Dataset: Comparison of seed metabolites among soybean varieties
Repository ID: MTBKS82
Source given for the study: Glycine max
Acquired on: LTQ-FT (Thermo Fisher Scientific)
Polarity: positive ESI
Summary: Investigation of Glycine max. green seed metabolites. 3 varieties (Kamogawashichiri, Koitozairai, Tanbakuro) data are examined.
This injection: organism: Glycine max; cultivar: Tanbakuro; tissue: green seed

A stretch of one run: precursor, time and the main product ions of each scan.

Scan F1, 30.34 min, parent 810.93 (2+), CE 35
# DOMINANT [> 50 %]
680.09, 736.38, 736.99
# MAJOR [15–50 %]
666.50, 681.14, 722.62, 737.59, 788.17, 1164.61, 1165.65

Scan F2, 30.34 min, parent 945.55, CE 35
# DOMINANT [> 50 %]
441.27, 599.24, 600.29, 617.02, 617.98, 797.14, 798.18
# MAJOR [15–50 %]
423.32, 442.34, 605.19

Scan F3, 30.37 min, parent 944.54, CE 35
# DOMINANT [> 50 %]
441.29, 599.25, 617.07, 797.10
# MAJOR [15–50 %]
423.37, 581.35, 600.31, 605.07, 634.91, 798.22

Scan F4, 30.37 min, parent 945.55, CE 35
# DOMINANT [> 50 %]
423.28, 441.23, 599.29, 600.30, 617.13, 797.05, 798.13
# MAJOR [15–50 %]
442.30, 605.07, 618.05

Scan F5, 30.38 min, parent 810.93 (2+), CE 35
# DOMINANT [> 50 %]
680.12, 736.64
# MAJOR [15–50 %]
666.13, 737.57, 1164.57
# MINOR [4–15 %]
681.11, 722.67, 788.00, 788.66, 1165.54

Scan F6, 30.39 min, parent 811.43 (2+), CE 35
# DOMINANT [> 50 %]
736.65
# MAJOR [15–50 %]
666.16, 679.89, 680.66, 737.53, 1164.58
# MINOR [4–15 %]
722.66, 787.98, 788.78, 1165.59

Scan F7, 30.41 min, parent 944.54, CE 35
# DOMINANT [> 50 %]
423.39, 441.30, 599.28, 617.19, 797.11
# MAJOR [15–50 %]
581.44, 600.29, 605.06, 616.58, 798.19

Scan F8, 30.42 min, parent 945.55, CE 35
# DOMINANT [> 50 %]
441.32, 599.28, 600.34, 617.05, 797.20, 798.19
# MAJOR [15–50 %]
423.38, 442.32, 581.38, 618.09

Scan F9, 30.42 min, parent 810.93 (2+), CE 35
# DOMINANT [> 50 %]
680.09, 736.62
# MAJOR [15–50 %]
666.20, 722.57, 737.57, 788.08, 1164.62
# MINOR [4–15 %]
793.26, 1165.63, 1221.67

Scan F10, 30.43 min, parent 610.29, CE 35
# DOMINANT [> 50 %]
397.29, 448.28
# MAJOR [15–50 %]
398.30, 449.28, 577.40
# MINOR [4–15 %]
195.15, 365.28, 368.27, 436.13, 578.38

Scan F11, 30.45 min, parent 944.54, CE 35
# DOMINANT [> 50 %]
441.30, 599.27, 797.12
# MAJOR [15–50 %]
423.37, 581.35, 600.35, 617.04, 798.09
# MINOR [4–15 %]
442.33, 634.98

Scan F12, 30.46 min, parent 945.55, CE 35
# DOMINANT [> 50 %]
441.32, 599.28, 797.11, 798.19
# MAJOR [15–50 %]
423.40, 424.37, 442.33, 600.32, 617.02, 618.07

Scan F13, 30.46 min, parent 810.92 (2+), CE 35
# DOMINANT [> 50 %]
680.07, 736.63
# MAJOR [15–50 %]
737.60, 788.23, 1164.55
# MINOR [4–15 %]
665.83, 666.64, 681.07, 722.52, 1165.65

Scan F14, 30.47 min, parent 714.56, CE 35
# DOMINANT [> 50 %]
696.41
# MINOR [4–15 %]
534.39, 573.44, 574.67, 697.39
# TRACE [≤ 4 %]
552.26, 598.60

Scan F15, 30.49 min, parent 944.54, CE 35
# DOMINANT [> 50 %]
441.25, 599.25, 616.98, 797.15
# MAJOR [15–50 %]
423.35, 581.32, 600.27, 798.26
# MINOR [4–15 %]
605.15, 618.13

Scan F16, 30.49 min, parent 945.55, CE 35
# DOMINANT [> 50 %]
441.29, 599.33, 797.16, 798.24
# MAJOR [15–50 %]
423.37, 424.46, 442.30, 600.30, 617.02, 618.07

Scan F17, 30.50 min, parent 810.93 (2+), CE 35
# DOMINANT [> 50 %]
680.14, 736.62
# MAJOR [15–50 %]
722.64, 737.58, 1164.60
# MINOR [4–15 %]
666.65, 681.10, 787.97, 793.65, 1165.58

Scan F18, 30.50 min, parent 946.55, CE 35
# DOMINANT [> 50 %]
600.37, 798.19
# MAJOR [15–50 %]
424.44, 441.34, 442.33, 599.48, 617.22, 618.14, 797.30, 799.19

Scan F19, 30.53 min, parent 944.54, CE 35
# DOMINANT [> 50 %]
441.29, 599.27, 797.13
# MAJOR [15–50 %]
423.33, 581.38, 600.40, 617.06, 798.11
# MINOR [4–15 %]
605.02, 634.93

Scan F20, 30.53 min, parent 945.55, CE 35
# DOMINANT [> 50 %]
599.30, 797.12
# MAJOR [15–50 %]
423.34, 441.28, 442.34, 600.30, 617.04, 618.09, 798.18
# MINOR [4–15 %]
424.31

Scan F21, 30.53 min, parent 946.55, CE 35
# DOMINANT [> 50 %]
600.27, 618.03, 798.26
# MAJOR [15–50 %]
424.39, 441.29, 442.32, 599.26, 601.23, 797.37, 799.20

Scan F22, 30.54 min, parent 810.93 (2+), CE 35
# DOMINANT [> 50 %]
680.13, 736.37, 737.09
# MAJOR [15–50 %]
665.85, 681.12, 788.11, 1164.65, 1165.65
# MINOR [4–15 %]
722.62, 1065.51

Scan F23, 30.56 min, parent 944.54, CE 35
# DOMINANT [> 50 %]
441.32, 599.34, 797.16
# MAJOR [15–50 %]
423.35, 581.39, 600.31, 616.99, 798.23
# MINOR [4–15 %]
605.04, 634.98

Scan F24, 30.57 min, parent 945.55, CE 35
# DOMINANT [> 50 %]
599.27, 797.14, 798.18
# MAJOR [15–50 %]
423.33, 441.28, 442.30, 600.32, 617.07, 618.09
# MINOR [4–15 %]
605.07

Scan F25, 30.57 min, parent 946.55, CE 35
# DOMINANT [> 50 %]
600.27, 798.17
# MAJOR [15–50 %]
424.36, 441.23, 442.28, 599.20, 601.31, 618.04, 797.24, 799.18

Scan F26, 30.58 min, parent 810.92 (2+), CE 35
# DOMINANT [> 50 %]
680.12, 736.35, 737.06
# MAJOR [15–50 %]
666.11, 681.12, 722.65, 788.17, 1164.63, 1165.63, 1221.64

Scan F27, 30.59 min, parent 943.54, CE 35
# DOMINANT [> 50 %]
423.38, 441.34, 599.30, 797.10
# MAJOR [15–50 %]
581.47, 617.02
# MINOR [4–15 %]
405.61, 605.15, 616.38, 635.03

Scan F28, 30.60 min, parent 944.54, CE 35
# DOMINANT [> 50 %]
441.33, 599.31, 617.02, 797.16
# MAJOR [15–50 %]
423.37, 581.36, 600.34, 798.26
# MINOR [4–15 %]
424.45, 605.14

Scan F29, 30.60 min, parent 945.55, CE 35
# DOMINANT [> 50 %]
441.31, 599.29, 797.12
# MAJOR [15–50 %]
423.36, 442.37, 600.28, 605.04, 617.05, 618.10, 798.15

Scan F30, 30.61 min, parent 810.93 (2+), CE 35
# DOMINANT [> 50 %]
736.64
# MAJOR [15–50 %]
666.06, 679.85, 680.56, 737.55, 1164.58
# MINOR [4–15 %]
723.17, 787.98, 1065.66, 1165.59

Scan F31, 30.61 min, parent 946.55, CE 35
# DOMINANT [> 50 %]
600.25, 798.18
# MAJOR [15–50 %]
424.29, 441.30, 442.29, 599.19, 601.27, 618.04, 797.34, 799.19

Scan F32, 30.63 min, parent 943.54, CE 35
# DOMINANT [> 50 %]
441.33, 599.27, 797.17
# MAJOR [15–50 %]
423.45, 581.35, 617.00
# MINOR [4–15 %]
405.48, 605.22, 634.98, 781.09

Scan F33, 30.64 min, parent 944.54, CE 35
# DOMINANT [> 50 %]
599.30, 797.12
# MAJOR [15–50 %]
423.37, 441.34, 581.40, 600.36, 605.09, 617.10, 798.29
# MINOR [4–15 %]
424.41

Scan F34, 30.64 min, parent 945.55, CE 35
# DOMINANT [> 50 %]
599.31, 797.14, 798.25
# MAJOR [15–50 %]
423.33, 441.29, 442.34, 600.33, 617.11, 618.12
# MINOR [4–15 %]
581.42

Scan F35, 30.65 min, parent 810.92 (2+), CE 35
# DOMINANT [> 50 %]
736.67
# MAJOR [15–50 %]
680.14, 722.65, 788.13, 1164.61
# MINOR [4–15 %]
665.84, 666.61, 681.05, 737.60, 1165.55

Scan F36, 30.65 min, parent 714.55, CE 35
# DOMINANT [> 50 %]
696.35
# MAJOR [15–50 %]
534.43
# MINOR [4–15 %]
573.54, 574.48
# TRACE [≤ 4 %]
516.61, 552.01, 597.49, 598.57, 697.46

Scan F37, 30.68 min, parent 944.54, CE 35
# DOMINANT [> 50 %]
441.29, 599.28, 797.11
# MAJOR [15–50 %]
423.38, 600.38, 617.11, 798.20
# MINOR [4–15 %]
442.39, 581.40, 618.12

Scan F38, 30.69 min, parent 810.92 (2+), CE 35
# DOMINANT [> 50 %]
680.14, 736.67
# MAJOR [15–50 %]
666.16, 737.59, 788.17, 1164.63
# MINOR [4–15 %]
681.04, 722.40, 1065.54, 1165.64

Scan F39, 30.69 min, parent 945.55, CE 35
# DOMINANT [> 50 %]
441.21, 599.35, 797.12, 798.16
# MAJOR [15–50 %]
423.28, 424.34, 442.30, 600.32, 617.06, 618.01

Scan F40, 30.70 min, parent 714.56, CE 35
# DOMINANT [> 50 %]
696.39
# MINOR [4–15 %]
534.41, 573.44, 574.48, 598.56
# TRACE [≤ 4 %]
552.10, 697.55

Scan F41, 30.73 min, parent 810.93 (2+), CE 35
# DOMINANT [> 50 %]
736.62
# MAJOR [15–50 %]
679.81, 680.52, 722.65, 737.59, 788.11, 1164.63
# MINOR [4–15 %]
665.90, 1065.52, 1165.62

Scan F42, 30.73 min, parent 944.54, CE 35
# DOMINANT [> 50 %]
441.30, 599.31, 797.16
# MAJOR [15–50 %]
423.39, 424.34, 600.31, 617.05, 798.26
# MINOR [4–15 %]
581.36, 605.07

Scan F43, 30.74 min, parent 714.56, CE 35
# DOMINANT [> 50 %]
696.37
# MAJOR [15–50 %]
534.38, 573.45
# MINOR [4–15 %]
574.58, 598.53
# TRACE [≤ 4 %]
516.44, 551.94, 597.55, 697.27

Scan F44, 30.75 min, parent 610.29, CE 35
# DOMINANT [> 50 %]
397.32, 448.26
# MAJOR [15–50 %]
195.09, 398.28, 449.28, 577.28
# MINOR [4–15 %]
365.24, 368.19, 396.51, 436.21

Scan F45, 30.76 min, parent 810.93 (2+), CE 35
# DOMINANT [> 50 %]
736.64
# MAJOR [15–50 %]
666.18, 679.82, 680.59, 737.62, 1164.67
# MINOR [4–15 %]
722.57, 787.99, 1065.56, 1165.64

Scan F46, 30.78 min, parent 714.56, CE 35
# DOMINANT [> 50 %]
696.38
# MAJOR [15–50 %]
534.51
# MINOR [4–15 %]
573.46, 574.54, 598.54, 697.45
# TRACE [≤ 4 %]
516.66, 552.11, 597.45

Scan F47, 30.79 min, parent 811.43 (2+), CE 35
# DOMINANT [> 50 %]
680.09, 736.61
# MAJOR [15–50 %]
666.07, 737.59, 788.11, 1164.63
# MINOR [4–15 %]
680.96, 722.62, 1165.61, 1221.65

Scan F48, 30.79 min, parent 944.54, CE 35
# DOMINANT [> 50 %]
441.29, 599.24, 797.14
# MAJOR [15–50 %]
423.43, 581.43, 600.40, 617.10, 798.26
# MINOR [4–15 %]
582.42, 763.20

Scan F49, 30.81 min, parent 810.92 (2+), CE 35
# DOMINANT [> 50 %]
736.65
# MAJOR [15–50 %]
679.96, 680.69, 737.56, 788.12, 1164.56
# MINOR [4–15 %]
666.65, 722.43, 723.14, 1165.57

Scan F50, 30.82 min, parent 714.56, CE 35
# DOMINANT [> 50 %]
696.39
# MAJOR [15–50 %]
534.46, 695.76
# MINOR [4–15 %]
573.51, 598.51
# TRACE [≤ 4 %]
516.50, 552.13, 574.58, 599.60, 697.42

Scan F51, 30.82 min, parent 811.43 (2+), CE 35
# DOMINANT [> 50 %]
680.09, 736.35, 737.13
# MAJOR [15–50 %]
666.59, 681.09, 722.70, 788.16, 1065.58, 1164.57
# MINOR [4–15 %]
1165.57

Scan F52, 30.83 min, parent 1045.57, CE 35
# DOMINANT [> 50 %]
423.49, 581.43, 898.98
# MAJOR [15–50 %]
405.31, 483.38, 599.01, 599.64, 641.28, 718.98
# MINOR [4–15 %]
821.09

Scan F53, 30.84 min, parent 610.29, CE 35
# DOMINANT [> 50 %]
397.32, 448.23
# MAJOR [15–50 %]
195.17, 398.33, 449.24, 577.30
# MINOR [4–15 %]
365.25, 368.28, 396.49, 436.34

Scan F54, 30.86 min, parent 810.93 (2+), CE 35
# DOMINANT [> 50 %]
680.14, 736.64
# MAJOR [15–50 %]
666.16, 737.59, 788.20, 1164.62
# MINOR [4–15 %]
681.16, 722.43, 1065.54, 1165.64

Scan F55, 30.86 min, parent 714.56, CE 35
# DOMINANT [> 50 %]
696.41
# MAJOR [15–50 %]
534.35
# MINOR [4–15 %]
573.51, 574.52, 598.62, 695.73, 697.44
# TRACE [≤ 4 %]
597.47, 599.60

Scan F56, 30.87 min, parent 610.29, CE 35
# DOMINANT [> 50 %]
397.28, 448.30
# MAJOR [15–50 %]
195.12, 398.30, 449.34, 577.33
# MINOR [4–15 %]
236.31, 365.27, 368.19, 436.24

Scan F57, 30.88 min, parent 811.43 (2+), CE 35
# DOMINANT [> 50 %]
680.08, 736.40, 737.06
# MAJOR [15–50 %]
666.18, 681.04, 722.57, 788.21, 1065.47, 1164.59, 1165.69

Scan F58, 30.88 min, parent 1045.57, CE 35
# DOMINANT [> 50 %]
423.47, 581.44, 899.39
# MAJOR [15–50 %]
405.51, 599.42
# MINOR [4–15 %]
441.44, 510.96, 580.24, 669.25, 898.76

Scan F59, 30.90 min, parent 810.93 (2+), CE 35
# DOMINANT [> 50 %]
680.12, 736.39, 737.09
# MAJOR [15–50 %]
666.13, 681.11, 722.42, 1164.59, 1165.53
# MINOR [4–15 %]
787.87, 1065.55

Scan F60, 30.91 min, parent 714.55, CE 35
# DOMINANT [> 50 %]
696.39
# MAJOR [15–50 %]
534.41
# MINOR [4–15 %]
573.47, 574.53, 598.49
# TRACE [≤ 4 %]
516.42, 551.95

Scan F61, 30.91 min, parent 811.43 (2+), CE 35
# DOMINANT [> 50 %]
680.06, 736.38, 737.11
# MAJOR [15–50 %]
666.55, 681.10, 722.67, 788.17, 793.27, 1164.63
# MINOR [4–15 %]
1165.59

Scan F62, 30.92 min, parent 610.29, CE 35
# DOMINANT [> 50 %]
397.22, 448.32
# MAJOR [15–50 %]
195.11, 398.33, 449.28, 577.33
# MINOR [4–15 %]
236.09, 365.20, 368.23, 436.37

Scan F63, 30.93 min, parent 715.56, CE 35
# DOMINANT [> 50 %]
696.41
# MAJOR [15–50 %]
697.46
# MINOR [4–15 %]
534.39, 535.49, 552.02, 573.47, 574.57, 575.62

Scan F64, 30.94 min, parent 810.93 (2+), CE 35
# DOMINANT [> 50 %]
680.13, 736.61
# MAJOR [15–50 %]
737.61, 788.17, 1164.60
# MINOR [4–15 %]
665.83, 666.61, 681.12, 722.71, 1165.64

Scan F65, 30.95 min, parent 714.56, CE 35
# DOMINANT [> 50 %]
696.45
# MAJOR [15–50 %]
534.37
# MINOR [4–15 %]
573.45, 574.49, 597.63, 695.65, 697.32
# TRACE [≤ 4 %]
552.06, 598.52

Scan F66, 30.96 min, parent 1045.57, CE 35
# DOMINANT [> 50 %]
423.38, 581.40, 899.00
# MAJOR [15–50 %]
405.29, 599.03, 669.18, 718.96, 899.60
# MINOR [4–15 %]
493.15, 511.45

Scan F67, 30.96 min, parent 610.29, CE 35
# DOMINANT [> 50 %]
397.28, 448.32
# MAJOR [15–50 %]
195.15, 398.31, 449.30, 577.31
# MINOR [4–15 %]
365.28, 368.26, 436.18, 578.28

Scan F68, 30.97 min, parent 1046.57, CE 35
# DOMINANT [> 50 %]
423.38, 581.34, 899.06
# MAJOR [15–50 %]
405.52, 424.35, 511.37, 582.38, 599.27, 718.91, 900.24

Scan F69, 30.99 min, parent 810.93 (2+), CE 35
# DOMINANT [> 50 %]
680.14, 736.65
# MAJOR [15–50 %]
666.14, 722.65, 737.61, 788.24, 1164.62
# MINOR [4–15 %]
681.22, 1165.63, 1221.58

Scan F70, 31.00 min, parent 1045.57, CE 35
# DOMINANT [> 50 %]
423.41, 581.45, 899.11
# MAJOR [15–50 %]
405.26, 599.34, 718.88
# MINOR [4–15 %]
349.41, 441.28, 510.93, 669.35

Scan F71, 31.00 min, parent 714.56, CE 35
# DOMINANT [> 50 %]
696.36
# MINOR [4–15 %]
534.39, 573.48, 574.46
# TRACE [≤ 4 %]
516.57, 597.56, 598.51, 695.24, 697.33

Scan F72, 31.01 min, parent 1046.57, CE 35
# DOMINANT [> 50 %]
423.46, 581.34, 899.11
# MAJOR [15–50 %]
405.47, 511.10, 582.36, 599.28, 669.22, 719.14, 900.06

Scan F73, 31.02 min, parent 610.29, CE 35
# DOMINANT [> 50 %]
397.31, 448.29
# MAJOR [15–50 %]
195.14, 398.33, 449.33, 577.36
# MINOR [4–15 %]
365.40, 368.29, 396.57, 436.18

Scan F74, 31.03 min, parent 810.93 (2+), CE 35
# DOMINANT [> 50 %]
736.65
# MAJOR [15–50 %]
666.15, 679.87, 680.63, 722.61, 737.56, 788.10, 1164.58
# MINOR [4–15 %]
1165.61, 1221.54

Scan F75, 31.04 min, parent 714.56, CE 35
# DOMINANT [> 50 %]
696.46
# MAJOR [15–50 %]
534.37, 695.83
# MINOR [4–15 %]
573.47, 697.36
# TRACE [≤ 4 %]
516.50, 551.97, 574.63, 598.50, 599.62

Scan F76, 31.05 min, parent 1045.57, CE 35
# DOMINANT [> 50 %]
423.35, 581.56, 899.18
# MAJOR [15–50 %]
511.29, 580.96, 598.99, 718.75, 898.53
# MINOR [4–15 %]
617.56, 669.17

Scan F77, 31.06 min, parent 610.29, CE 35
# DOMINANT [> 50 %]
397.32, 448.23
# MAJOR [15–50 %]
195.09, 398.37, 436.29, 449.28, 577.28
# MINOR [4–15 %]
365.25, 368.43, 396.49

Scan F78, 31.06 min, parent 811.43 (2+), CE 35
# DOMINANT [> 50 %]
680.11, 736.70
# MAJOR [15–50 %]
737.61, 788.19, 1164.63
# MINOR [4–15 %]
666.14, 723.15, 1065.57, 1165.72, 1221.70

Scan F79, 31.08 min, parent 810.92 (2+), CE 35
# DOMINANT [> 50 %]
680.13, 736.66
# MAJOR [15–50 %]
737.65, 1164.65
# MINOR [4–15 %]
666.09, 681.09, 722.42, 788.16, 1165.63, 1221.65

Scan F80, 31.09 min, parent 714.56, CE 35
# DOMINANT [> 50 %]
696.35
# MAJOR [15–50 %]
534.41
# MINOR [4–15 %]
573.49, 574.60, 697.48
# TRACE [≤ 4 %]
516.58, 552.18, 597.60, 598.42

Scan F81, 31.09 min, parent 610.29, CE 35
# DOMINANT [> 50 %]
397.22, 448.31
# MAJOR [15–50 %]
195.18, 398.29, 449.29, 577.37
# MINOR [4–15 %]
236.28, 365.31, 368.33, 436.13

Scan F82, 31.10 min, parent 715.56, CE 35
# DOMINANT [> 50 %]
696.43
# MAJOR [15–50 %]
534.34, 697.44
# MINOR [4–15 %]
535.42, 573.51, 575.50
# TRACE [≤ 4 %]
516.55, 552.13, 574.50

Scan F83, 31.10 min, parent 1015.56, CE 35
# DOMINANT [> 50 %]
423.42, 511.49, 581.38
# MAJOR [15–50 %]
365.40, 405.16, 599.29, 669.38, 719.01
# MINOR [4–15 %]
493.18, 706.93

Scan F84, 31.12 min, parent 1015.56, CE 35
# DOMINANT [> 50 %]
423.34, 581.39
# MAJOR [15–50 %]
405.37, 511.20, 587.06, 669.32, 718.59
# MINOR [4–15 %]
433.51, 598.93, 674.83

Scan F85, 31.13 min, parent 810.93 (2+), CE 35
# DOMINANT [> 50 %]
736.62
# MAJOR [15–50 %]
666.17, 679.85, 680.57, 722.69, 737.58, 788.11, 1164.54
# MINOR [4–15 %]
1065.49, 1165.58

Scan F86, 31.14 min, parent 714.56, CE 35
# DOMINANT [> 50 %]
696.35
# MINOR [4–15 %]
534.38, 573.52, 598.55, 697.47
# TRACE [≤ 4 %]
552.00, 574.53

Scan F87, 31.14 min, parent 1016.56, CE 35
# DOMINANT [> 50 %]
423.32, 581.30
# MAJOR [15–50 %]
405.39, 511.30, 599.21, 669.35, 706.96, 718.83, 736.73
# MINOR [4–15 %]
851.08

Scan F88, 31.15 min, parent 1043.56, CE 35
# DOMINANT [> 50 %]
423.35, 982.97
# MAJOR [15–50 %]
417.32, 493.59, 511.67, 746.64, 810.56, 891.68, 938.36, 945.61

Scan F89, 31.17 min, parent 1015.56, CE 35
# DOMINANT [> 50 %]
423.42, 581.45
# MAJOR [15–50 %]
511.39, 718.92
# MINOR [4–15 %]
405.54, 586.97, 599.30, 669.18, 707.54, 964.66

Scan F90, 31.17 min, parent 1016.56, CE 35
# DOMINANT [> 50 %]
423.36, 581.38
# MAJOR [15–50 %]
405.53, 511.25, 582.34, 599.29, 719.15, 736.66
# MINOR [4–15 %]
669.28, 706.92

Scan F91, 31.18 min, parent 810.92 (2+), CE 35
# DOMINANT [> 50 %]
736.66
# MAJOR [15–50 %]
680.08, 737.58, 1164.56
# MINOR [4–15 %]
666.12, 722.49, 723.24, 788.11, 1165.62, 1221.69

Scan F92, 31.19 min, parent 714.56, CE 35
# DOMINANT [> 50 %]
696.41
# MAJOR [15–50 %]
534.37
# MINOR [4–15 %]
516.52, 573.47, 574.54, 597.55, 598.67, 695.77, 697.43

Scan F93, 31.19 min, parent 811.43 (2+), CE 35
# DOMINANT [> 50 %]
680.12, 736.67
# MAJOR [15–50 %]
722.70, 737.58, 788.20, 1164.53
# MINOR [4–15 %]
666.14, 681.12, 1065.59, 1165.64

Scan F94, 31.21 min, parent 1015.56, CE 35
# DOMINANT [> 50 %]
423.37, 581.29
# MAJOR [15–50 %]
405.45, 511.36, 669.38, 706.92, 718.97
# MINOR [4–15 %]
365.48, 617.07, 882.88

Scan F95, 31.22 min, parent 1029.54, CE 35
# DOMINANT [> 50 %]
599.39, 616.99
# MAJOR [15–50 %]
389.20, 423.41, 441.41, 535.06, 581.26, 605.18, 864.84, 883.06

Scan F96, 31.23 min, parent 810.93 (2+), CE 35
# DOMINANT [> 50 %]
680.10, 736.38, 737.30
# MAJOR [15–50 %]
665.90, 666.57, 681.11, 722.61, 1164.63, 1165.64
# MINOR [4–15 %]
788.22

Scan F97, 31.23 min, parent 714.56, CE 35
# DOMINANT [> 50 %]
696.47
# MAJOR [15–50 %]
534.40, 573.43, 695.84
# MINOR [4–15 %]
574.51, 598.63
# TRACE [≤ 4 %]
516.55, 551.99, 597.57, 697.43

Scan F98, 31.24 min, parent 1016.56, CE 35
# DOMINANT [> 50 %]
423.38, 581.39
# MAJOR [15–50 %]
405.57, 424.46, 511.28, 582.53, 599.31, 669.26, 718.44, 719.07

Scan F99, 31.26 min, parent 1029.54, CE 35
# DOMINANT [> 50 %]
423.31, 441.37, 599.32, 616.99, 882.95
# MAJOR [15–50 %]
406.94, 425.06, 581.19, 634.90, 865.01

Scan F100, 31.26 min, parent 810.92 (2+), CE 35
# DOMINANT [> 50 %]
736.62
# MAJOR [15–50 %]
666.16, 679.86, 680.62, 737.61, 788.12, 1164.63
# MINOR [4–15 %]
722.41, 1165.65, 1221.62

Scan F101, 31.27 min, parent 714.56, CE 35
# DOMINANT [> 50 %]
696.35
# MAJOR [15–50 %]
534.38
# MINOR [4–15 %]
573.50, 598.46
# TRACE [≤ 4 %]
516.50, 574.59, 697.38

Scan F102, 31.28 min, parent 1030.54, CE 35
# DOMINANT [> 50 %]
423.35, 441.33, 599.20, 605.07, 616.93, 865.12, 882.69
# MAJOR [15–50 %]
389.24, 581.32, 883.40

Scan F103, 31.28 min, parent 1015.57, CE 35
# DOMINANT [> 50 %]
405.39, 423.20
# MAJOR [15–50 %]
493.39, 581.47, 598.77, 609.33, 839.52, 864.94, 876.61, 995.62

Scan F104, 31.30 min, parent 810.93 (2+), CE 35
# DOMINANT [> 50 %]
680.10, 736.65
# MAJOR [15–50 %]
666.15, 788.10, 1164.61
# MINOR [4–15 %]
681.13, 722.65, 737.53, 1065.60, 1165.67

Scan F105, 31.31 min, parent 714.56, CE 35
# DOMINANT [> 50 %]
696.30
# MAJOR [15–50 %]
534.38
# MINOR [4–15 %]
573.51, 697.25
# TRACE [≤ 4 %]
552.05, 574.47, 597.55, 598.58

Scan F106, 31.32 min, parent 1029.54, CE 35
# DOMINANT [> 50 %]
423.46, 441.30, 831.68, 918.42
# MAJOR [15–50 %]
422.46, 608.96, 616.99, 762.55, 847.01, 882.69

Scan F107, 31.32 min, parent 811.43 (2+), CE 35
# DOMINANT [> 50 %]
680.18, 736.36, 737.11
# MAJOR [15–50 %]
666.08, 681.19, 722.55, 788.69, 1065.60, 1164.58, 1221.63

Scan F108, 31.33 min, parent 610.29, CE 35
# DOMINANT [> 50 %]
397.19, 448.28
# MAJOR [15–50 %]
195.17, 398.29, 449.31, 577.34
# MINOR [4–15 %]
236.21, 365.27, 368.22, 436.21

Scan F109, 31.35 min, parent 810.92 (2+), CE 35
# DOMINANT [> 50 %]
680.15, 736.65
# MAJOR [15–50 %]
722.72, 737.61
# MINOR [4–15 %]
666.12, 681.06, 788.13, 793.74, 1164.60, 1165.55

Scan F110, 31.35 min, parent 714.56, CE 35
# DOMINANT [> 50 %]
696.38
# MAJOR [15–50 %]
534.41
# MINOR [4–15 %]
573.55, 574.59, 695.34
# TRACE [≤ 4 %]
516.61, 597.50, 598.42, 697.15

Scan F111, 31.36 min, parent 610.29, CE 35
# DOMINANT [> 50 %]
397.30, 448.27
# MAJOR [15–50 %]
398.28, 449.27, 577.40
# MINOR [4–15 %]
195.09, 365.15, 368.26, 396.58, 436.30

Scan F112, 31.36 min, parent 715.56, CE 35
# DOMINANT [> 50 %]
696.39
# MAJOR [15–50 %]
534.49, 697.40
# MINOR [4–15 %]
535.60, 573.47, 574.52, 575.60
# TRACE [≤ 4 %]
552.19

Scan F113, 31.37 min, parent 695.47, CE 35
# DOMINANT [> 50 %]
597.51
# MAJOR [15–50 %]
598.60
# MINOR [4–15 %]
595.52, 596.57
# TRACE [≤ 4 %]
317.31, 516.40

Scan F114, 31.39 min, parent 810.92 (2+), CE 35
# DOMINANT [> 50 %]
680.13, 736.43, 737.12
# MAJOR [15–50 %]
666.24, 722.73, 788.22, 793.23, 1164.60, 1165.61, 1221.71

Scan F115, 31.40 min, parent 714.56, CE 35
# DOMINANT [> 50 %]
696.39
# MAJOR [15–50 %]
534.44, 695.76
# MINOR [4–15 %]
573.49, 574.58
# TRACE [≤ 4 %]
516.57, 552.21, 597.68, 598.47, 697.50

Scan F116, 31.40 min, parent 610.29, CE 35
# DOMINANT [> 50 %]
397.23, 448.29
# MAJOR [15–50 %]
398.36, 449.30, 577.38
# MINOR [4–15 %]
195.13, 365.27, 368.21, 436.25, 578.45

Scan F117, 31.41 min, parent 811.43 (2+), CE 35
# DOMINANT [> 50 %]
736.64
# MAJOR [15–50 %]
679.87, 680.57, 737.63, 788.10, 1164.58
# MINOR [4–15 %]
666.14, 722.34, 723.11, 1165.53

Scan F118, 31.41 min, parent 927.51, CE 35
# DOMINANT [> 50 %]
423.35, 581.36
# MAJOR [15–50 %]
405.46, 511.21, 599.19
# MINOR [4–15 %]
424.45, 570.87, 582.41, 669.15, 687.14
